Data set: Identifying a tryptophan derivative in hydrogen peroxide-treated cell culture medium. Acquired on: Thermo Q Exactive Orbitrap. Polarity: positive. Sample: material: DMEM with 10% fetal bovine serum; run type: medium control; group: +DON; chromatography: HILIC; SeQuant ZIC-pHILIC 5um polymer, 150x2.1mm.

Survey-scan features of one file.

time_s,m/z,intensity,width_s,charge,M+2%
194,331.9555,1.6e5,35,-,-
194,244.2595,1.6e5,9,-,-
194,263.1481,1.6e5,16,-,-
194,179.1275,1.5e5,8,-,-
194,202.1798,1.5e5,11,-,-
194,279.1694,1.3e5,11,-,-
194,226.2414,1.2e5,8,-,-
194,310.1850,1.1e5,8,-,-
194,270.1262,1.0e5,9,-,-
194,232.1326,9.8e4,16,-,-
194,279.1330,9.6e4,10,-,-
194,240.2314,8.8e4,11,-,-
194,167.9935,7.0e4,6,-,-
196,226.1646,4.3e5,8,-,-
196,207.1125,2.9e5,10,-,-
196,253.0455,2.4e5,11,-,-
196,228.1047,1.8e5,8,-,-
196,217.1179,1.7e5,10,-,-
196,228.1161,1.4e5,9,-,-
196,243.1696,1.1e5,9,-,-
196,155.1176,7.7e4,6,-,-
196,227.1383,7.6e4,16,-,-
197,117.0912,1.9e5,9,-,-
197,136.0869,1.7e5,9,-,-
197,229.1177,1.7e5,8,-,-
197,371.2265,1.4e5,8,-,-
197,371.2532,1.3e5,9,-,-
197,179.1177,9.5e4,16,-,-
197,135.1168,9.0e4,24,-,-
197,240.1588,9.0e4,8,-,-
197,165.1020,9.0e4,8,-,-
197,205.1219,6.3e4,9,-,-
198,190.0893,2.2e5,11,-,-
198,247.1533,1.9e5,10,-,-
198,188.1641,1.3e5,11,-,-
198,194.0964,1.2e5,8,-,-
198,186.0945,1.1e5,6,-,-
198,232.1538,9.6e4,14,-,-
198,182.0808,9.5e4,11,-,-
198,314.1798,8.5e4,8,-,-
